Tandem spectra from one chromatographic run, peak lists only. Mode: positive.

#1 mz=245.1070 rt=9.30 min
95.0842:74 131.0022:509 149.0134:382 185.1209:248 194.1250:952 203.1301:999 204.1333:182 212.1353:870 239.2379:221 240.2392:87

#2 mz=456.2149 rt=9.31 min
295.1961:418 296.1994:246 313.2056:410 314.2120:145 331.2143:891 332.2172:207 387.2403:128 415.2359:999 416.2415:237 433.2495:176

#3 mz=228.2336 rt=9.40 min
123.1156:122 131.0018:999 149.0118:251 155.9216:120 194.1263:189 203.1322:209 212.1357:335 212.9230:101 221.2262:135 228.2341:173

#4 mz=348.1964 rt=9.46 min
175.0267:93 203.1470:61 219.1742:503 220.1795:168 295.2056:58 313.7054:58 317.1418:78 318.1404:82 335.1525:177 348.1970:999

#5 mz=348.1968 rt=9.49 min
193.0383:99 203.1427:130 214.9212:92 219.1750:419 220.1793:105 230.9287:83 317.1408:88 318.1477:92 335.1553:117 348.1956:999

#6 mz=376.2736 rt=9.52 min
112.0288:233 130.9944:192 321.2092:246 336.9025:175 339.2155:235 345.2562:138 355.7664:134 357.2256:209 366.2764:181 376.2732:999

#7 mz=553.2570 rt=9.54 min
339.2213:45 357.2446:32 371.7758:25 402.2104:25 419.1837:52 420.1853:43 448.9328:27 462.0601:31 538.5068:28 553.2558:999

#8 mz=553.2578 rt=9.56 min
148.0258:22 285.1139:22 339.2272:21 363.2744:20 376.2706:23 389.7691:21 419.1818:80 452.7749:21 551.6194:29 553.2571:999

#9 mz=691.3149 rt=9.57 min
124.9975:67 184.0741:142 186.0009:67 288.9250:74 326.3026:88 475.1472:73 553.5389:75 594.3055:71 689.5129:68 691.3127:999

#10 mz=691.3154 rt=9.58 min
109.0995:22 184.0755:130 284.2890:27 326.3258:18 352.8921:24 552.5380:39 553.2468:25 553.5396:26 644.7768:19 691.3129:999

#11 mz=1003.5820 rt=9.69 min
367.2805:104 368.2847:36 659.2861:999 660.2879:392 661.2916:101 828.4293:31 1003.5748:46

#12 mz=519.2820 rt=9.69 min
139.0656:496 349.9242:511 408.8864:488 452.2211:480 491.1802:534 496.2738:480 496.7878:906 511.2812:457 511.7971:999 512.2744:829

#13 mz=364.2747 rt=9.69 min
149.0079:131 223.0504:176 298.3504:99 309.2184:150 327.2192:259 327.6861:87 346.2289:147 356.1408:139 362.2953:157 364.2743:999

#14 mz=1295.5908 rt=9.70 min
367.2773:34 538.4744:46 609.7451:32 659.2053:45 659.2855:999 660.2859:508 661.2972:100 677.2887:45 977.9455:40 1295.5880:184

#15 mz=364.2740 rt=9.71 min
112.0271:342 222.7971:220 250.9296:298 300.8775:224 300.9499:217 317.0926:224 327.2151:281 345.2339:217 353.9764:224 364.2759:999

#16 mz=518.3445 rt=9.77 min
382.8703:371 443.7780:383 465.9417:353 489.4897:389 489.9915:395 498.9878:341 499.7639:341 515.3932:341 516.3698:353 518.3411:999

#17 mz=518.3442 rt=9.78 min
267.1786:133 270.3126:316 329.0445:133 382.3057:126 382.7997:148 435.7993:148 504.1607:124 515.3691:135 516.2845:128 518.3434:999

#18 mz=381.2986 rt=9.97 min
112.0269:77 245.1566:85 295.1973:68 313.2076:109 331.2192:87 359.2474:68 378.2894:60 378.7889:72 379.2900:100 381.2976:999

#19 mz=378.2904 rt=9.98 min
112.0286:128 131.0019:74 223.0483:58 245.1578:110 246.1719:41 331.2125:40 341.2359:113 359.2462:67 360.2445:40 378.2886:999

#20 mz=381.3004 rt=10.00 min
112.0273:86 131.0014:56 223.0486:54 245.1581:72 341.2361:41 359.2470:35 378.2881:92 378.7912:125 379.2900:60 381.2973:999

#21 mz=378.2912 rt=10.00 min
112.0279:181 131.0023:76 149.0101:32 223.0484:89 245.1587:112 323.2291:80 341.2341:55 342.2394:20 359.2456:72 378.2898:999

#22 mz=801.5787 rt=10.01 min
323.2256:434 341.2360:711 359.2465:723 360.2502:186 397.2607:194 415.2744:133 443.2664:999 444.2692:306 755.5670:186 801.5687:425

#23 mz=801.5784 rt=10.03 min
323.2248:648 341.2362:842 359.2467:617 397.2651:202 443.2675:999 444.2729:182 461.2756:176 755.5673:276 756.5687:161 801.5691:319

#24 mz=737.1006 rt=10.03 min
245.1597:88 378.2896:153 378.7910:82 381.2989:999 382.3011:199 557.4434:85 557.9462:55 558.4466:32

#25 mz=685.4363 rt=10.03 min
112.0290:55 184.0721:69 327.2285:89 328.2300:64 378.2921:81 378.7895:90 485.1440:120 557.4555:78 683.4263:56 685.4343:999

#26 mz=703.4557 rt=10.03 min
184.0735:78 340.3162:75 398.8076:54 405.2833:55 526.3840:76 566.5504:238 569.3894:55 659.2744:60 701.3940:59 703.4524:999

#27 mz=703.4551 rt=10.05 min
184.0728:192 281.1815:46 322.1120:43 340.3199:62 419.1828:56 526.3966:52 566.5498:244 567.5532:46 659.3012:51 703.4531:999

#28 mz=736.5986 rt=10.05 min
245.1584:71 378.2898:125 378.7892:64 379.2957:30 381.2979:999 382.3004:174 557.4422:102 557.9445:101 558.4497:61

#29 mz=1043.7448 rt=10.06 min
381.2975:88 503.2547:74 685.0183:85 685.4356:999 686.4401:407 687.3113:298 687.4354:141 688.3194:81 688.4347:81 752.7104:86

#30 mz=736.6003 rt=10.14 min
378.2906:266 378.7921:152 379.2933:54 381.3004:999 382.3021:418 383.3026:31 557.4441:163 557.9449:85 558.4462:37

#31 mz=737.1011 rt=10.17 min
245.1580:41 378.2906:272 378.7917:164 379.2930:57 381.3004:999 382.3022:439 383.3031:41 557.4443:149 557.9454:89 558.4469:30

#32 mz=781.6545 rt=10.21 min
268.7579:83 288.9257:79 338.8680:100 376.8936:87 381.2859:104 423.3448:999 424.3400:190 425.3509:176 445.2945:118 576.9152:88

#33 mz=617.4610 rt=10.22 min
161.7995:81 245.1364:95 256.2694:126 257.2577:80 257.2800:89 323.2284:73 359.2433:88 441.8322:89 527.2111:73 617.4559:999

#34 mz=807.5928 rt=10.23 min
321.7486:129 364.2434:101 381.2993:999 382.3042:290 449.2852:505 450.2894:166 452.2894:115 757.5679:111 759.5699:125 805.5496:108

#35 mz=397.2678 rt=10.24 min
112.0280:119 131.0031:75 223.0478:125 245.1575:67 323.2271:84 341.2344:124 359.2463:90 378.2899:999 378.7901:505 379.2927:228

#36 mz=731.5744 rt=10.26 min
184.0750:179 245.1605:151 370.3011:138 370.7970:103 378.2893:999 378.7925:213 549.9557:175 557.4429:644 557.9460:316 729.5413:151

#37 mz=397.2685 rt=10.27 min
112.0270:68 131.0003:49 149.0118:58 223.0498:128 323.2247:75 341.2377:136 359.2446:86 378.2892:999 378.7910:558 379.2909:134

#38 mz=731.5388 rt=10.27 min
184.0738:352 245.1596:488 370.3026:186 378.2896:861 378.7917:161 415.2740:202 549.4478:221 549.9615:189 557.4442:999 557.9458:294

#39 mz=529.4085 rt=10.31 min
254.1542:88 285.0947:82 341.2506:79 359.2501:95 378.2966:103 403.0851:83 452.2094:81 466.2383:81 527.2813:69 529.4139:999

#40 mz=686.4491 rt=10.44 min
139.0562:49 184.0747:133 230.9348:48 288.9169:76 373.2841:48 462.2993:53 509.7534:51 526.6295:49 684.4145:63 686.4459:999

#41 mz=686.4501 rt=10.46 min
123.1162:49 184.0761:131 195.0145:58 378.0797:48 401.2030:49 523.4743:95 524.4836:103 619.5049:52 683.4189:49 686.4468:999

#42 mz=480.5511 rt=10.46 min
140.1466:77 264.2723:67 341.2345:93 359.2435:124 381.2996:120 393.2555:89 415.2611:93 443.2643:153 478.3051:77 480.5485:999

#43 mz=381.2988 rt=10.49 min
253.0555:48 313.2091:75 325.8645:49 331.2179:51 332.2253:49 359.2473:60 373.2777:49 378.2882:53 378.8008:51 381.2965:999

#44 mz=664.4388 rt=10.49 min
109.1018:64 381.2971:113 495.2721:68 511.7956:54 523.4742:122 524.4967:87 537.4833:66 551.3351:81 662.4888:64 664.4395:999

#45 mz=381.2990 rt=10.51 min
131.0051:101 264.8797:71 315.2368:77 331.2568:48 338.8978:70 342.1272:82 378.2930:79 378.7898:81 381.2970:999

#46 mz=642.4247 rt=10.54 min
172.1198:85 283.2534:67 471.1077:101 606.4052:67 635.0513:66 640.5558:63 642.4245:999

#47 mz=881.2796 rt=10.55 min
116.0504:54 172.1151:233 173.1216:53 287.0031:58 471.1058:999 472.1066:361 473.1028:764 474.1078:93 475.1033:86 522.5930:51

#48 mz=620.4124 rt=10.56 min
553.2245:45 617.4498:109 618.4523:53 620.4114:999

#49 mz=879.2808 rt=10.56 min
116.0547:105 172.1171:137 173.1179:108 288.0290:57 471.1054:999 472.1072:234 473.1035:617 474.1073:195 475.1028:150 522.6044:70

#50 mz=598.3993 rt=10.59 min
506.3592:51 596.3715:49 596.6049:89 598.3961:999

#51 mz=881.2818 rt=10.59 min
172.1198:172 288.0396:65 333.7009:77 471.1051:999 472.1075:229 473.1017:654 474.1020:235 475.1010:232 494.5606:86 814.6409:66

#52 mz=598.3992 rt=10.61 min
336.3544:28 471.7856:27 476.2323:20 489.3715:30 538.5494:31 595.3310:19 595.4850:29 596.4161:47 596.7487:19 598.3983:999

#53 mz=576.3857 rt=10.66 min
158.9660:68 345.1900:61 380.2596:66 438.8713:48 466.8691:79 468.8330:56 573.4271:81 574.3668:54 574.4610:94 576.3837:999

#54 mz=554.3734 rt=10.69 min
148.0984:70 284.9081:51 512.8954:54 520.8093:63 551.8369:49 552.5483:73 554.3693:999

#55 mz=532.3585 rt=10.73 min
282.0569:39 329.2404:45 372.2439:41 389.8044:40 465.2188:45 472.7918:39 514.4928:39 529.4031:41 530.4053:47 532.3544:999

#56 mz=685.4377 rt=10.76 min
184.0708:75 329.2482:55 341.2363:43 359.2476:21 532.3620:72 533.8524:20 607.4998:25 619.5319:25 683.4351:25 685.4349:999

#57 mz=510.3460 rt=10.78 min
97.8540:61 197.1924:57 266.2861:78 284.2906:99 330.8984:75 375.7133:62 494.4928:58 507.5549:63 508.5780:367 510.3457:999

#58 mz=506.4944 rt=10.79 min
219.9337:762 336.2485:999 341.2777:999 372.8570:677 438.8136:864 439.1472:762

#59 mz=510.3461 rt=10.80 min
172.1149:105 284.2954:56 465.2379:57 467.7981:78 469.2851:45 473.1042:89 494.4904:96 508.3340:70 508.5799:243 510.3440:999

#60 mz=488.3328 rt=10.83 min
203.8010:51 220.9396:51 226.9531:47 240.9212:139 308.9052:60 330.8765:91 376.8844:52 427.0760:56 485.3699:68 488.3339:999

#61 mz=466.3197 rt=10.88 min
329.2405:63 330.2428:58 464.3488:65 466.3195:999

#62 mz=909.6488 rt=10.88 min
134.0945:47 330.7217:68 522.6149:55 785.7891:60 909.6489:999

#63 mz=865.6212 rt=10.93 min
184.1128:34 240.9140:40 543.5057:31 580.7274:33 598.9011:34 640.7446:31 726.5230:51 861.5178:35 863.6173:38 865.6255:999

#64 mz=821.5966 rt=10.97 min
158.9694:40 377.8473:36 494.5671:40 573.4759:48 592.7643:36 685.4246:45 692.6546:40 708.1329:37 767.6354:39 821.5926:999

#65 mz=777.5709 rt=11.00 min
184.0714:54 260.8972:54 362.8653:82 393.2954:64 413.2680:69 498.8293:55 577.5017:65 705.7757:57 774.5867:54 777.5676:999

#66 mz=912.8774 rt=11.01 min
522.5967:999 523.5987:353 524.6077:123 909.6530:110 910.6476:46

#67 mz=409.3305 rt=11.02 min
109.1039:18 112.0333:19 149.0120:22 301.1414:28 351.2525:22 369.2721:19 406.3256:27 406.8217:33 407.3226:36 409.3282:999

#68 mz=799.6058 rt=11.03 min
189.0154:38 301.1405:84 409.3289:384 410.3324:164 411.3378:55 413.2665:999 414.2708:302 415.2710:49

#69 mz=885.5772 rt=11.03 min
413.2634:245 414.2646:95 415.2724:73 494.5649:999 495.3000:921 495.5691:425 496.3013:589 496.5724:125 497.3024:99 885.5643:89

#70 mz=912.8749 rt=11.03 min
438.5152:38 459.1964:39 522.5963:999 523.6013:424 524.6007:142 909.6567:75 910.6449:61

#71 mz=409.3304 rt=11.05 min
189.0314:21 198.9723:19 297.9557:19 332.7673:19 341.2394:19 369.2816:24 371.1645:18 393.3601:17 406.8205:16 409.3280:999

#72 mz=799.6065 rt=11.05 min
189.0179:45 301.1382:111 302.1406:76 409.3315:235 410.3266:87 413.2669:999 414.2684:266 415.2723:103 556.2520:35 734.4635:47

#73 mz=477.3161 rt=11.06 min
139.1548:81 172.1206:56 409.3292:999 410.3282:378 411.3339:65 432.3153:53 474.1055:109 475.1033:88 475.3184:116 475.4662:59

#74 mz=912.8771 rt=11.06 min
259.1704:211 260.1723:55 494.5668:51 522.5966:999 523.6006:357 524.6006:119 704.6608:54 728.1713:56 909.6431:101 910.6511:70

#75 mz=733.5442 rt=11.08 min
184.0726:242 194.9964:41 346.8855:45 577.5144:32 730.5521:49 731.0240:47 731.4877:60 731.5898:58 733.5450:999

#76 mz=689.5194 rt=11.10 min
121.1009:70 132.9868:65 184.0732:221 549.4875:90 552.5198:81 625.7228:65 685.4432:54 686.4390:207 687.4429:93 689.5137:999

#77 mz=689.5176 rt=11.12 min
184.0702:45 185.0742:42 208.9544:30 216.9229:42 424.8946:29 507.5196:29 606.7609:29 686.4345:49 687.4301:31 689.5175:999

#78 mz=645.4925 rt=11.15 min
222.9070:56 240.9165:57 330.8834:72 523.4763:80 560.3210:70 626.7979:74 642.4192:66 645.4911:999

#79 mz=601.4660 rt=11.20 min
422.8226:44 519.8123:53 598.3928:99 598.4335:67 601.4650:999

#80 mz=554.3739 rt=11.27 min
158.9660:390 226.9472:239 240.9190:198 312.8675:411 551.3580:224 551.6315:500 551.8190:312 552.5022:291 552.5553:213 554.3803:999

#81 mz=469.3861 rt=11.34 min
101.9422:77 116.0508:174 172.1136:255 265.9572:96 286.0527:65 345.0898:76 466.3176:52 467.5381:51 467.8507:54 469.3862:999

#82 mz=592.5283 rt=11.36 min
115.0868:56 300.8966:56 345.8438:55 362.8602:91 428.0054:59 460.8096:54 526.8721:58 589.4188:55 590.3853:70 592.5259:999

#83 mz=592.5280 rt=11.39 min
175.9638:68 310.3050:87 322.8666:68 362.8823:53 389.1842:61 522.9034:61 545.7256:65 589.4120:110 590.4260:78 592.5255:999

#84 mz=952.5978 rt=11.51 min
522.5925:87 531.4676:50 884.6034:999 884.9005:59 885.6108:381 886.6179:144 887.6011:48 906.5848:56 949.6901:107 952.5904:314

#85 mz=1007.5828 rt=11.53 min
592.5308:81 737.5004:132 743.6740:79 937.5662:114 939.5939:999 940.5887:551 941.5941:152 1005.1915:77 1005.5679:106 1007.5739:186

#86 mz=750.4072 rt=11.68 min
184.0698:92 458.8177:78 654.3068:86 680.4174:91 709.3801:999 710.3793:460 711.3817:377 712.3908:188 725.0201:87 748.4025:78

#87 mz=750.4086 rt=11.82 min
184.0739:48 469.2754:46 693.3467:58 694.3628:38 709.3794:999 709.5341:38 710.3857:427 711.3787:504 712.3793:203 713.3914:58

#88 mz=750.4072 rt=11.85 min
129.9836:39 135.0057:36 469.2698:49 709.3797:999 710.3833:408 711.3810:430 711.5211:37 712.3819:210 713.3934:36 736.4643:35

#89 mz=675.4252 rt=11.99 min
184.0748:14 263.1337:24 362.9181:12 419.1891:18 420.1822:12 485.6517:12 541.3468:18 606.5496:13 642.9428:14 675.4229:999

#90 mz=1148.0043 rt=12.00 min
226.9461:54 362.9219:61 404.8753:56 430.9024:43 494.5668:999 495.5668:240 496.5721:105 675.4514:47 1060.6223:41 1147.9977:133

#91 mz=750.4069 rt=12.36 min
172.1176:49 493.2671:47 494.5717:75 693.3380:49 695.3249:62 709.3780:999 710.3799:291 711.3759:437 712.3759:161 713.3694:52

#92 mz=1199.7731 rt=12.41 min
164.9256:78 226.9466:137 328.2551:65 494.5566:91 495.5656:92 523.6082:75 814.6048:71 845.5895:73 1197.7477:151 1199.7642:999

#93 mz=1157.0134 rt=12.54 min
226.9537:52 421.8445:80 494.5644:999 495.5693:620 496.5668:50 777.7812:71 957.5959:71 1117.2737:71

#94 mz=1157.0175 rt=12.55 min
492.6530:47 494.5649:999 495.5074:36 495.5689:440 496.5830:34 619.5318:56 703.9738:59 1070.6376:43 1116.7098:47 1157.0078:117

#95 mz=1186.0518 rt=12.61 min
226.9565:209 270.9786:71 453.1766:81 522.5956:999 523.5958:411 524.5951:112 806.1004:75 917.6292:74 961.1028:75 1186.0503:144

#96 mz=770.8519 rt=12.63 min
158.9637:365 184.0753:117 226.9510:999 294.9424:106 430.9125:310 498.9025:502 566.8876:334 634.8705:176 702.8580:106 768.5865:109

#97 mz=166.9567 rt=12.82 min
88.9538:144 97.9661:82 125.9862:999 126.9899:66 136.9701:90 137.9985:108 143.9977:344 149.9558:80 152.9981:80 161.9887:87

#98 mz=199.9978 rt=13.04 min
106.9909:299 120.9535:340 122.9494:196 138.9632:999 140.9615:283 156.9683:389 158.9702:617 174.9790:803 176.9809:490 199.9963:342

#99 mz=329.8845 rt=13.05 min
227.8856:248 237.8789:207 245.8938:466 263.9047:999 265.9054:145 268.9073:127 281.9159:411 286.9202:139 304.9281:214 309.9112:130

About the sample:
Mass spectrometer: maXis
Study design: Subgingival and supragingival biofilms from adults with chronic periodontitis were sampled before and after a sodium hypochlorite or water rinse. Metabolite profiles were measured by LC-MS/MS and related to pocket depth and treatment over three visits.
Time: month 3 (visit 3)
Method: C18 reversed-phase UPLC, maXis Q-TOF, positive ESI
Clinical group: chronic periodontitis
Title: Periodontitis
MassIVE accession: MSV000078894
